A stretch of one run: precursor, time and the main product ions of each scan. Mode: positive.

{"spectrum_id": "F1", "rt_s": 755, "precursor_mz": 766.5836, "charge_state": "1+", "peak_list": [[60.0817, 36], [86.0972, 182], [125.0003, 102], [184.0738, 1000], [185.0772, 33], [625.5201, 57], [766.5758, 88]]}

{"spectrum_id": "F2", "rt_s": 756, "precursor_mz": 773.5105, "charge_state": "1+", "peak_list": [[86.0972, 181], [125.0003, 106], [184.0738, 1000], [185.0774, 39], [198.0895, 46], [407.2751, 35]]}

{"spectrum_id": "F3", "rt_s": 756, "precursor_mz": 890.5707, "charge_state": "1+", "peak_list": [[86.0972, 159], [125.0002, 91], [184.0738, 1000], [185.0777, 56], [831.5243, 33], [832.5210, 100], [833.5231, 39]]}

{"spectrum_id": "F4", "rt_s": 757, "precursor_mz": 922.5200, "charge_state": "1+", "peak_list": [[86.0972, 180], [125.0003, 113], [184.0738, 1000], [185.0775, 34], [922.5276, 137]]}

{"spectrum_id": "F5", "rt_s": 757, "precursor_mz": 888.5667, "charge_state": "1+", "peak_list": [[86.0972, 167], [104.1076, 34], [125.0002, 95], [184.0738, 1000], [185.0776, 48], [830.5239, 149], [831.5258, 61]]}

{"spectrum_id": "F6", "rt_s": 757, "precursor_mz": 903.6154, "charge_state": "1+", "peak_list": [[86.0972, 183], [125.0004, 114], [184.0739, 1000], [185.0777, 44]]}

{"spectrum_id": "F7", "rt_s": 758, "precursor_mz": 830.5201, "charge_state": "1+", "peak_list": [[60.0817, 37], [86.0972, 202], [125.0003, 93], [184.0738, 1000], [185.0774, 32], [830.5237, 104]]}

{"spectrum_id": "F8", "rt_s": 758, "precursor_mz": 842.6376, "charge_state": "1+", "peak_list": [[86.0972, 159], [125.0003, 78], [184.0738, 1000], [185.0772, 35], [784.5863, 137], [785.5901, 50]]}

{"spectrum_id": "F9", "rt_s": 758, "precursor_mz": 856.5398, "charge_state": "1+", "peak_list": [[60.0817, 32], [86.0972, 199], [125.0003, 110], [184.0738, 1000], [185.0775, 58], [856.5330, 38]]}

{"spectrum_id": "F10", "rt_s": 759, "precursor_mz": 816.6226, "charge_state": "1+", "peak_list": [[60.0817, 31], [86.0972, 158], [125.0002, 78], [184.0738, 1000], [185.0773, 33], [758.5709, 153], [759.5745, 45]]}

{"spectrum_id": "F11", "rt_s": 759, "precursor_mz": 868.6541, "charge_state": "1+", "peak_list": [[86.0972, 170], [125.0003, 97], [184.0738, 1000], [185.0774, 55], [810.6012, 129], [811.6054, 46]]}

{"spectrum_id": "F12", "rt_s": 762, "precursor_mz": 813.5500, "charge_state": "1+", "peak_list": [[60.0817, 43], [86.0972, 239], [104.1077, 39], [125.0004, 110], [184.0739, 1000], [185.0774, 156], [186.0783, 81]]}

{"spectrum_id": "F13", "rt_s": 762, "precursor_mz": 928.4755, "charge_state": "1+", "peak_list": [[86.0972, 208], [125.0003, 118], [184.0738, 1000], [185.0773, 54], [928.4759, 102]]}

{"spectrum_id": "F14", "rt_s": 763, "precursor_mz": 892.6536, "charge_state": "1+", "peak_list": [[86.0972, 178], [125.0002, 96], [184.0736, 1000], [185.0773, 33], [834.6021, 141], [835.6059, 56]]}

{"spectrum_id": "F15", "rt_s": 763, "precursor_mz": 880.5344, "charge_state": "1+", "peak_list": [[86.0972, 183], [125.0003, 103], [184.0738, 1000], [185.0776, 35], [880.5270, 54]]}

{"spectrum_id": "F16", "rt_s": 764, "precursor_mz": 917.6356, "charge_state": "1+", "peak_list": [[86.0972, 194], [125.0003, 107], [184.0738, 1000], [185.0775, 42], [899.6193, 47]]}

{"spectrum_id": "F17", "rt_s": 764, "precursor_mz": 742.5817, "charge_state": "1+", "peak_list": [[60.0817, 32], [86.0972, 184], [125.0003, 106], [184.0738, 1000], [185.0775, 35], [601.5204, 69], [742.5765, 81]]}

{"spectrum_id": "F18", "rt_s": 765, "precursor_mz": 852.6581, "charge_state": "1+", "peak_list": [[60.0817, 31], [86.0972, 169], [125.0003, 93], [184.0738, 1000], [185.0775, 38], [794.6080, 110], [795.6104, 38]]}

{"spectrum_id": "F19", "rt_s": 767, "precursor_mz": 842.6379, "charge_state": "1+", "peak_list": [[86.0972, 169], [125.0002, 91], [184.0738, 1000], [185.0773, 36], [784.5866, 144], [785.5904, 55]]}

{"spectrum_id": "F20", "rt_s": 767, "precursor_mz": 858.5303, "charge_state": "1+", "peak_list": [[60.0817, 38], [86.0972, 204], [125.0003, 111], [146.9822, 35], [184.0738, 1000], [185.0774, 81], [858.5391, 69]]}

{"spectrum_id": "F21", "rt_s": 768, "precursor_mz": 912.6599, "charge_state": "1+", "peak_list": [[86.0972, 168], [125.0002, 90], [184.0738, 1000], [185.0780, 41], [854.6046, 173], [855.6085, 63]]}

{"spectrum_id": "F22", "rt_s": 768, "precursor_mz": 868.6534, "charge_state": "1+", "peak_list": [[86.0972, 154], [125.0003, 83], [184.0738, 1000], [185.0775, 38], [810.6022, 143], [811.6061, 55]]}

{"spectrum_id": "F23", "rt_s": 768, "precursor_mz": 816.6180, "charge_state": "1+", "peak_list": [[69.0707, 49], [83.0863, 41], [86.0972, 231], [97.1019, 33], [125.0002, 77], [146.9821, 79], [184.0737, 1000], [185.0772, 42], [757.5153, 39], [758.5721, 139], [759.5738, 52]]}

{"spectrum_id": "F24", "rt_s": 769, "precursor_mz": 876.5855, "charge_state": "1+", "peak_list": [[71.0737, 53], [86.0972, 364], [125.0002, 80], [146.9820, 273], [184.0737, 1000], [657.5453, 261], [658.5442, 73], [817.5104, 72], [876.5869, 325]]}

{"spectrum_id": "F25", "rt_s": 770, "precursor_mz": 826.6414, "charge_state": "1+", "peak_list": [[86.0972, 166], [125.0003, 94], [184.0738, 1000], [768.5909, 129], [769.5947, 41]]}

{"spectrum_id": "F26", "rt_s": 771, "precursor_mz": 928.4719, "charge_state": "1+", "peak_list": [[86.0972, 184], [125.0002, 137], [184.0738, 1000], [185.0775, 58], [928.4738, 110]]}

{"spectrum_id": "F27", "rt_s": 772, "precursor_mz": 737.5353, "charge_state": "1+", "peak_list": [[60.0817, 44], [86.0972, 228], [87.1004, 45], [104.1076, 31], [125.0003, 120], [184.0738, 1000], [185.0774, 284], [186.0781, 149]]}

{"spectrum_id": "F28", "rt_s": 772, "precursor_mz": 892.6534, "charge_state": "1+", "peak_list": [[86.0972, 170], [125.0002, 92], [184.0738, 1000], [834.6027, 153], [835.6047, 76]]}

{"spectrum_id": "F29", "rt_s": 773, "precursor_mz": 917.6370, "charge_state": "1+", "peak_list": [[86.0973, 174], [91.9293, 46], [125.0002, 129], [184.0739, 1000]]}

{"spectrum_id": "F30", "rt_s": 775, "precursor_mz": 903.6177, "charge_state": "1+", "peak_list": [[86.0972, 201], [104.1075, 50], [125.0003, 110], [184.0738, 1000], [885.6064, 122], [886.6099, 59], [903.6075, 41]]}

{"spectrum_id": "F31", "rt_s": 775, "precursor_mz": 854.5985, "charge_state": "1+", "peak_list": [[60.0817, 36], [86.0972, 172], [125.0003, 99], [184.0738, 1000], [185.0772, 41], [854.6064, 110]]}

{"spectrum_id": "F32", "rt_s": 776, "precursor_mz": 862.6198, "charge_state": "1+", "peak_list": [[60.0816, 40], [86.0972, 192], [91.9305, 34], [125.0004, 104], [184.0738, 1000], [185.0771, 55], [862.6307, 53]]}

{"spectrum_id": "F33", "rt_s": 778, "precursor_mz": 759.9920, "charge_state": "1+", "peak_list": [[60.0817, 32], [86.0972, 174], [125.0003, 94], [184.0738, 1000]]}

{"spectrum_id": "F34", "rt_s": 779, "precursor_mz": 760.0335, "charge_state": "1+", "peak_list": [[60.0818, 33], [86.0972, 167], [125.0003, 89], [184.0739, 1000]]}

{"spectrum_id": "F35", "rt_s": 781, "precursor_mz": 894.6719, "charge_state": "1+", "peak_list": [[86.0973, 191], [91.9298, 36], [125.0002, 99], [184.0739, 1000], [185.0775, 32], [836.6172, 164], [837.6168, 37]]}

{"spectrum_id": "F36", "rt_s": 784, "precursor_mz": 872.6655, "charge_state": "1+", "peak_list": [[86.0972, 175], [91.9321, 36], [125.0003, 110], [184.0738, 1000], [185.0775, 63], [786.6010, 56]]}

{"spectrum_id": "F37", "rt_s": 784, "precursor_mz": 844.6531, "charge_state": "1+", "peak_list": [[60.0817, 31], [86.0972, 153], [125.0002, 87], [184.0737, 1000], [786.6024, 151], [787.6053, 62]]}

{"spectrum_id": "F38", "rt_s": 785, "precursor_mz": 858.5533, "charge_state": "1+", "peak_list": [[60.0817, 35], [86.0972, 223], [125.0003, 129], [184.0738, 1000], [185.0774, 56], [858.5507, 72]]}

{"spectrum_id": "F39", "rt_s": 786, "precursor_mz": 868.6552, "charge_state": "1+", "peak_list": [[86.0972, 162], [125.0002, 87], [184.0737, 1000], [185.0774, 32], [810.6012, 163], [811.6052, 51]]}

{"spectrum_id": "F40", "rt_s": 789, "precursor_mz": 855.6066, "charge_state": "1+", "peak_list": [[60.0817, 32], [86.0972, 167], [125.0003, 104], [184.0738, 1000], [185.0776, 41]]}

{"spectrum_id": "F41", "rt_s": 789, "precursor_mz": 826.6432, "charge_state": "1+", "peak_list": [[60.0818, 37], [86.0972, 194], [125.0003, 94], [184.0738, 1000], [185.0769, 58], [544.3416, 100]]}

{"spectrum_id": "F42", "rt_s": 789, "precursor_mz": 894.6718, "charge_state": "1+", "peak_list": [[86.0972, 179], [125.0003, 102], [184.0738, 1000], [185.0777, 33], [836.6174, 155], [837.6212, 56]]}

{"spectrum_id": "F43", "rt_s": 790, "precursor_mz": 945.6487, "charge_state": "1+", "peak_list": [[86.0972, 169], [91.9328, 53], [125.0002, 113], [184.0737, 1000], [185.0769, 34], [945.6613, 69]]}

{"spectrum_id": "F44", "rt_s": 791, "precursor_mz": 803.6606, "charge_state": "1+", "peak_list": [[59.0613, 42], [86.0972, 187], [125.0003, 100], [184.0739, 1000], [185.0772, 51]]}

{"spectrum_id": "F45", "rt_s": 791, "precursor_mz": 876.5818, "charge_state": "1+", "peak_list": [[67.0550, 39], [71.0737, 36], [86.0972, 416], [91.9312, 36], [95.0860, 45], [125.0006, 130], [146.9821, 477], [184.0737, 1000], [185.0772, 106], [400.8603, 34], [603.5349, 44], [625.5161, 59], [808.5854, 344], [809.5933, 56]]}

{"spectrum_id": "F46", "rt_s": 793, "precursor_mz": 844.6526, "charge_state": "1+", "peak_list": [[60.0817, 34], [86.0972, 160], [125.0003, 83], [184.0738, 1000], [786.6025, 161], [787.6058, 50]]}

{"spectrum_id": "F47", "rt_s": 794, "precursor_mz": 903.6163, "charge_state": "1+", "peak_list": [[86.0972, 286], [104.1076, 40], [125.0003, 128], [146.9823, 128], [184.0739, 1000], [185.0772, 35], [786.5881, 31], [834.5936, 76], [835.6010, 66], [885.6049, 112], [886.5922, 45]]}

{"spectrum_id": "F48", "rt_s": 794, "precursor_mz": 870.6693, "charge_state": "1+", "peak_list": [[86.0972, 151], [125.0003, 84], [184.0738, 1000], [185.0775, 34], [812.6172, 177], [813.6223, 64]]}

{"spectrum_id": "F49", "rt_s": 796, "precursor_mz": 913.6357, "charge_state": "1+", "peak_list": [[86.0972, 172], [104.1078, 31], [125.0003, 115], [184.0738, 1000], [185.0777, 38], [913.6368, 33]]}

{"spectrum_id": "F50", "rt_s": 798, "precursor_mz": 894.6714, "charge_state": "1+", "peak_list": [[86.0972, 174], [125.0003, 102], [184.0738, 1000], [185.0773, 37], [836.6179, 165], [837.6210, 56]]}

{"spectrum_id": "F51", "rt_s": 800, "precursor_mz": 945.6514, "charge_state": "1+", "peak_list": [[86.0972, 190], [125.0003, 134], [184.0738, 1000], [185.0773, 33], [264.2679, 36], [945.6638, 59]]}

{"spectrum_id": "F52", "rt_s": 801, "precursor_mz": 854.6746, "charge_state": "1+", "peak_list": [[60.0817, 32], [86.0972, 169], [125.0002, 96], [184.0737, 1000], [185.0773, 31], [796.6230, 152], [797.6262, 51]]}

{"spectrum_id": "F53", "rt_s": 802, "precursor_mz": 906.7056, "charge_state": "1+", "peak_list": [[86.0972, 205], [125.0003, 109], [184.0737, 1000], [185.0773, 36], [848.6547, 127], [849.6570, 52]]}

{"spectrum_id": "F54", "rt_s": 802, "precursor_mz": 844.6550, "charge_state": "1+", "peak_list": [[86.0972, 159], [125.0003, 81], [184.0738, 1000], [185.0772, 31], [786.6019, 153], [787.6059, 44]]}

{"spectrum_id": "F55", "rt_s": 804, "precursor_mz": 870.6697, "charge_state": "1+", "peak_list": [[86.0972, 151], [125.0002, 91], [184.0737, 1000], [185.0772, 41], [812.6170, 151], [813.6210, 52]]}

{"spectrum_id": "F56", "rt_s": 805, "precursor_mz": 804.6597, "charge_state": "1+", "peak_list": [[86.0972, 159], [125.0002, 87], [184.0737, 1000], [185.0773, 35], [746.6063, 145], [747.6100, 43]]}

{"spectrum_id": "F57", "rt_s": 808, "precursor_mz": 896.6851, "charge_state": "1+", "peak_list": [[86.0972, 164], [125.0003, 95], [184.0737, 1000], [185.0773, 34], [838.6339, 162], [839.6368, 70]]}

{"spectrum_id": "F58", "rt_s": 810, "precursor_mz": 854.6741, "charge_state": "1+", "peak_list": [[60.0817, 34], [86.0972, 168], [125.0002, 87], [184.0737, 1000], [185.0773, 37], [796.6224, 146], [797.6259, 43]]}

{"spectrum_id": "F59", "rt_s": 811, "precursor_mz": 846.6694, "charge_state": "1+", "peak_list": [[60.0817, 31], [86.0972, 144], [125.0003, 86], [184.0738, 1000], [185.0774, 37], [788.6178, 145], [789.6226, 56]]}

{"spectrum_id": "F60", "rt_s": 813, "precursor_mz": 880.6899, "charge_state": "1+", "peak_list": [[86.0972, 193], [125.0003, 92], [184.0738, 1000], [185.0777, 44], [822.6383, 112], [823.6451, 44]]}

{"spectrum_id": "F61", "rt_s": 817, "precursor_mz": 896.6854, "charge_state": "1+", "peak_list": [[86.0972, 186], [125.0002, 89], [184.0739, 1000], [838.6332, 159], [839.6370, 58]]}

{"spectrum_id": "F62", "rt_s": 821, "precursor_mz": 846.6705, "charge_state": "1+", "peak_list": [[60.0817, 33], [86.0972, 160], [125.0003, 78], [184.0738, 1000], [185.0775, 38], [788.6177, 139], [789.6212, 47]]}

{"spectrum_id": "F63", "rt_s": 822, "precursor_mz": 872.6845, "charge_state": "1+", "peak_list": [[86.0972, 178], [125.0002, 88], [184.0738, 1000], [185.0773, 47], [814.6328, 148], [815.6365, 53]]}

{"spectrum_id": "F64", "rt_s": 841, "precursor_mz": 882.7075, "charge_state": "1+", "peak_list": [[86.0972, 156], [125.0003, 95], [184.0738, 1000], [185.0776, 39], [824.6546, 134], [825.6588, 49]]}

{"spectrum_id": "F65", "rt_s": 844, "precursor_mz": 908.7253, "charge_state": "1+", "peak_list": [[81.0706, 30], [86.0972, 196], [91.9301, 51], [95.0862, 31], [125.0002, 86], [184.0738, 1000], [185.0772, 31], [850.6702, 183], [851.6680, 70]]}

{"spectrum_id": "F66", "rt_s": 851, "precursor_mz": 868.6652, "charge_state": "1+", "peak_list": [[86.0972, 186], [125.0002, 115], [184.0738, 1000], [185.0772, 55], [810.5992, 72], [811.6035, 31]]}

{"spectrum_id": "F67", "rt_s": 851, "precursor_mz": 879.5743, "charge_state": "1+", "peak_list": [[86.0972, 221], [91.9307, 39], [125.0002, 103], [184.0738, 1000], [185.0774, 81], [367.3355, 38], [810.6605, 35]]}

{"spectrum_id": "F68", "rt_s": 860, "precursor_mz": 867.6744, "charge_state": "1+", "peak_list": [[86.0972, 172], [125.0002, 110], [184.0737, 1000], [185.0775, 36]]}

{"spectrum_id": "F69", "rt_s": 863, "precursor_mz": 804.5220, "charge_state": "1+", "peak_list": [[60.0817, 36], [86.0972, 172], [87.1005, 33], [125.0002, 103], [184.0738, 1000], [185.0773, 221], [186.0782, 103], [367.3365, 52], [385.3476, 85]]}

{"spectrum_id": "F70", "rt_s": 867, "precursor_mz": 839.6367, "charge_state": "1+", "peak_list": [[59.0613, 39], [60.0817, 35], [86.0972, 220], [88.1129, 46], [104.1076, 49], [125.0003, 108], [184.0738, 1000], [185.0774, 39], [821.6302, 91], [822.6344, 33], [839.6408, 31]]}

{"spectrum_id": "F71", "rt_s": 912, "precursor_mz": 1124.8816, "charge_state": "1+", "peak_list": [[86.0972, 169], [125.0003, 115], [184.0737, 1000], [185.0773, 34], [544.3412, 193], [545.3442, 35], [766.5765, 116], [767.5772, 37]]}

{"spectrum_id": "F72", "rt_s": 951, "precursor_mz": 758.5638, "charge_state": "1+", "peak_list": [[86.0971, 158], [125.0002, 100], [184.0737, 1000], [299.0618, 35], [369.3521, 78], [370.3563, 50], [758.5715, 83]]}

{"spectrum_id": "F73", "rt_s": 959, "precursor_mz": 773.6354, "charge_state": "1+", "peak_list": [[59.0613, 1000], [69.0706, 32], [81.0706, 43], [83.0861, 31], [95.0860, 46], [109.1017, 42], [159.1170, 67], [184.0738, 106], [367.3364, 95], [368.3415, 34], [399.3629, 118], [400.3649, 37], [403.3147, 61]]}

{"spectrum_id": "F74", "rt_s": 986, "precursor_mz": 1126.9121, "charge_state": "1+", "peak_list": [[86.0972, 167], [125.0002, 83], [184.0738, 1000], [758.5714, 87], [1126.9174, 205]]}

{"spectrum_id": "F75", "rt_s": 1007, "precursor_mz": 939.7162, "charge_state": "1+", "peak_list": [[67.0549, 40], [80.9486, 1000], [91.9279, 81], [91.9343, 66], [95.0862, 41], [102.1284, 36], [264.2690, 76], [881.7579, 665], [882.7611, 397], [939.7100, 73]]}

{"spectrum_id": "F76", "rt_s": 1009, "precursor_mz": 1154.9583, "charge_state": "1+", "peak_list": [[86.0973, 170], [125.0001, 145], [184.0738, 1000], [786.6022, 73], [787.5990, 43], [1154.9486, 215]]}

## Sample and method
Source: Homo sapiens
Acquired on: Q-Exactive
Study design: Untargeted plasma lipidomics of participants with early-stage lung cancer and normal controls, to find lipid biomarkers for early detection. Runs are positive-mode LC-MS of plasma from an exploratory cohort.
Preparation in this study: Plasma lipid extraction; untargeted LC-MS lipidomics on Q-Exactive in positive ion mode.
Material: plasma
Clinical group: early-stage lung cancer
Method: positive mode LC-MS, Q-Exactive
Data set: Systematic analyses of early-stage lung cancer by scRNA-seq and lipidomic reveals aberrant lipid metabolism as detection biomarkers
